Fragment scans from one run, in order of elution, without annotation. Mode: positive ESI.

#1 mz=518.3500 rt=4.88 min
53.931|4.7
69.999|3.9
144.102|8.1
179.086|5.1
188.070|6.8
199.969|5.3
444.276|5.9
448.344|5.7
500.336|43.1
501.346|5.0
518.347|100.0

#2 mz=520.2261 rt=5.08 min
89.059|3.0
108.081|15.9
124.075|2.9
150.091|12.5
168.102|100.0
169.105|3.0
178.168|2.6
180.103|7.2
228.048|28.7
275.175|5.8
293.184|31.0
294.191|3.3
319.753|3.5
384.810|3.3

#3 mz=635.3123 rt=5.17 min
164.047|5.7
180.102|6.0
224.059|19.2
242.070|6.9
331.136|21.2
343.141|12.5
349.143|100.0
350.147|8.0
361.144|2.3
367.154|21.5
385.142|9.3
456.220|9.2
510.225|11.0
635.317|3.3

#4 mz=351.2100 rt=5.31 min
68.038|3.0
71.086|5.0
76.070|3.0
81.070|5.6
95.086|3.4
119.086|3.6
134.081|3.2
144.985|3.5
155.011|3.5
210.906|3.6
268.767|3.7
298.098|3.3
315.161|3.9
351.214|100.0

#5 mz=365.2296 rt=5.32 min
55.055|10.9
69.070|14.5
81.070|19.4
93.070|11.7
95.086|18.6
105.069|14.3
107.085|13.0
109.101|16.3
121.101|11.2
159.117|14.3
161.132|10.6
195.117|11.3
265.195|9.8
365.228|100.0

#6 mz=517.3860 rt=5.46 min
125.114|14.1
209.129|17.2
228.048|100.0
256.042|24.3
261.312|16.9
375.116|33.2
384.914|14.5
426.803|15.7
439.244|14.4

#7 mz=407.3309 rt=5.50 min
81.070|34.8
93.070|21.0
95.086|41.1
107.085|44.3
109.101|32.1
119.086|28.9
121.102|22.2
133.102|22.2
145.102|31.3
147.117|25.3
161.133|21.9
187.148|31.3
201.164|23.9
407.334|100.0

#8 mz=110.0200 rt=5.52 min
67.055|6.8
72.937|3.6
77.999|15.1
81.070|2.1
86.006|2.8
87.004|100.0
88.004|5.0
90.948|3.0
96.009|8.9
97.010|3.7

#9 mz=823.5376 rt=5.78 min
332.949|1.9
384.903|1.9
395.225|7.8
413.236|46.9
414.238|3.0
431.247|62.8
431.303|3.1
432.250|8.0
448.242|2.2
449.257|100.0
450.260|9.8
467.269|13.5
468.274|2.4
823.543|2.6

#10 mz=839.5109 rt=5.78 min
123.054|2.3
296.956|2.3
409.182|13.9
411.198|100.0
412.202|12.7
427.192|11.2
428.202|3.5
429.208|73.6
430.213|9.6
430.863|2.6
445.201|3.2
446.207|4.7
447.212|4.6
636.824|3.0

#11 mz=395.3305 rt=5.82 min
81.070|38.0
95.086|71.5
107.085|45.6
109.101|31.2
119.086|78.5
121.101|45.1
133.101|36.1
145.101|53.4
149.133|38.4
159.117|48.2
173.133|67.8
187.148|100.0
189.164|38.5
395.335|81.2

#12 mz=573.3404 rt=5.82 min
136.112|1.2
146.057|14.9
148.073|22.4
162.112|1.9
184.073|1.7
202.084|100.0
203.087|5.8
281.163|4.6
315.168|58.6
316.171|5.3
327.168|34.8
328.172|1.9
480.405|1.2
573.340|10.5

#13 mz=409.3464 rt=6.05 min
81.070|61.7
95.085|100.0
107.086|57.1
109.101|64.2
119.086|69.7
121.101|52.7
133.101|43.0
135.117|42.8
149.133|55.4
159.117|57.8
161.132|43.8
173.132|53.2
175.148|41.6
201.164|58.9

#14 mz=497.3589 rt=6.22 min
67.054|8.4
184.073|7.3
479.312|56.9
497.361|100.0

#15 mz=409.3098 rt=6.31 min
95.086|45.2
107.086|26.2
109.102|29.2
119.086|27.4
121.101|37.6
135.081|31.9
147.117|26.4
149.133|32.1
173.133|35.9
199.148|28.4
201.165|31.1
203.144|31.9
391.299|32.5
409.306|100.0

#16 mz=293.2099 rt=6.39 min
67.054|44.7
69.070|31.6
81.070|72.8
93.070|30.9
95.049|27.7
95.085|78.1
109.101|34.3
119.085|22.9
121.101|24.4
135.117|24.0
137.096|26.1
151.112|56.1
275.200|34.8
293.208|100.0

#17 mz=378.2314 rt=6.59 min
56.965|1.5
145.102|1.2
163.075|1.6
225.081|1.5
243.090|21.7
261.101|7.2
319.194|45.9
319.229|1.9
320.198|5.7
337.204|100.0
338.208|7.5
355.215|43.2
356.220|2.8
378.231|2.5

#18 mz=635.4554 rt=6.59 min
120.947|9.1
134.060|6.4
146.001|5.7
319.194|14.1
337.204|100.0
355.215|62.1
379.859|5.9
532.860|6.1

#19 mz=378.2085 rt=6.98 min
72.937|4.6
90.948|3.4
251.073|2.5
257.084|2.7
331.135|3.4
333.150|9.5
335.166|40.1
336.174|3.0
337.182|100.0
338.185|10.3
353.177|6.2
355.193|50.1
356.195|5.6
378.209|6.9

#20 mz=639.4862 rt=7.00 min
321.210|44.4
322.213|3.2
339.220|100.0
340.224|7.0
357.231|59.6
358.235|4.9
375.242|5.2
380.245|2.6
639.484|9.1

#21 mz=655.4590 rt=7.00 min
90.948|1.5
115.056|1.4
160.031|1.5
333.154|1.6
335.164|17.9
336.184|5.1
337.182|100.0
338.183|10.1
355.193|49.6
356.196|2.6
373.205|2.9
378.208|2.7
403.267|1.4
602.442|1.4

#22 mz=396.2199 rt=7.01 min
81.070|4.2
97.101|2.9
109.101|2.9
113.000|5.3
169.027|4.9
331.137|3.2
335.166|27.7
337.182|100.0
338.185|5.2
355.193|44.6
373.188|3.8

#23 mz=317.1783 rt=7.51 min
80.208|4.6
135.548|5.3
212.124|5.4
317.178|100.0

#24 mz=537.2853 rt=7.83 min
77.039|2.8
281.294|24.1
282.279|100.0
299.306|18.4
333.834|2.8
437.271|6.1
509.293|20.3
537.286|78.6

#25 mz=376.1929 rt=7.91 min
72.937|2.2
237.057|2.2
255.067|1.2
281.098|1.9
283.113|2.3
329.121|1.0
331.135|6.1
333.150|18.2
334.159|2.9
335.166|100.0
336.169|12.7
351.161|2.5
353.178|2.6
376.191|2.0

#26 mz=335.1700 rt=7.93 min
72.937|5.2
95.085|3.6
136.859|2.7
139.016|2.7
213.034|3.2
283.115|4.6
331.134|11.4
333.151|31.4
335.166|100.0

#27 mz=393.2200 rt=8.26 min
70.959|1.3
72.938|1.4
128.963|1.5
135.116|1.5
203.181|1.5
307.135|17.0
308.139|1.5
309.150|28.9
311.165|23.4
327.161|14.2
329.177|100.0
330.177|9.3
347.188|34.7
388.951|1.4

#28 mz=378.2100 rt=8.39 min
70.958|4.0
90.947|5.0
143.065|3.9
237.058|4.8
243.069|4.0
255.070|4.0
255.847|3.9
333.150|17.4
335.167|59.6
337.182|100.0
338.185|14.6
355.193|89.9
356.196|5.0
378.208|15.9

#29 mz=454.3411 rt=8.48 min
82.875|1.8
85.077|1.8
165.859|2.1
172.049|14.5
213.088|2.5
305.281|9.9
454.341|100.0

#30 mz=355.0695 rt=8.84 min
61.011|6.4
73.047|40.9
75.026|5.4
79.021|8.3
91.057|100.0
93.036|9.9
95.016|15.9
117.073|6.4
131.088|8.4
268.977|10.6
285.009|59.9
286.009|6.1
303.020|6.4
355.070|39.6

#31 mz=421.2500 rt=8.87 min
72.937|2.8
123.903|2.1
249.277|2.0
333.151|2.8
335.164|18.9
337.183|23.0
339.198|31.2
353.176|7.5
355.193|15.1
357.208|100.0
358.212|13.7
375.219|28.4

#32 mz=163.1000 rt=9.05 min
55.935|2.6
71.930|4.1
72.937|35.5
90.948|14.3
105.033|2.5
112.966|2.5
113.964|100.0
115.943|2.3
122.071|3.8
131.974|40.7
133.953|3.4
136.087|2.4
154.990|3.4
163.098|41.4

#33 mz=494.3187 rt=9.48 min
57.070|30.9
64.046|3.1
149.023|4.0
253.042|79.2
309.105|68.1
365.167|100.0
366.171|7.7
386.862|4.3
421.230|36.7

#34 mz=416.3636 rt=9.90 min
91.915|6.4
142.914|6.3
150.068|13.2
151.075|100.0
152.081|7.2
174.026|6.6
177.092|10.5
191.107|32.1
197.875|6.6
209.131|7.4
416.364|49.7

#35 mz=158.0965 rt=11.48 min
90.977|12.0
102.091|5.3
114.988|3.2
115.053|3.1
154.120|2.9
158.096|100.0

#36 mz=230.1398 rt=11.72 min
51.011|3.9
82.065|5.0
107.060|4.7
148.087|39.4
150.855|4.7
188.094|8.1
189.114|7.7
203.093|4.9
230.142|100.0

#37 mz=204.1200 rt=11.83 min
72.937|8.6
90.948|3.2
112.967|7.8
113.964|100.0
122.071|4.5
130.977|2.5
131.974|37.2
146.071|1.3
154.990|7.8
162.103|1.8
163.097|4.3
186.102|1.6
187.099|3.1

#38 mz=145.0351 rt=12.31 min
62.929|4.9
78.997|1.7
84.960|21.1
97.008|8.6
99.044|1.3
102.970|4.0
103.955|2.4
104.009|2.4
120.980|1.3
121.966|27.8
122.019|100.0
123.023|1.5
126.955|2.5
145.035|1.7

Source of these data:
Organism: Mus musculus
Mass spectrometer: Q Exactive
This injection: treatment: BBS (control); time: surgery; extract: methanol-water (1:1); material: stool; latitude and longitude as deposited: 42.06 N, 87.67 W; sleep: sleep deprivation; strain: C57BL/6N; method: C18 reverse phase, positive mode, Q Exactive
Title: ONR Primary - Stool
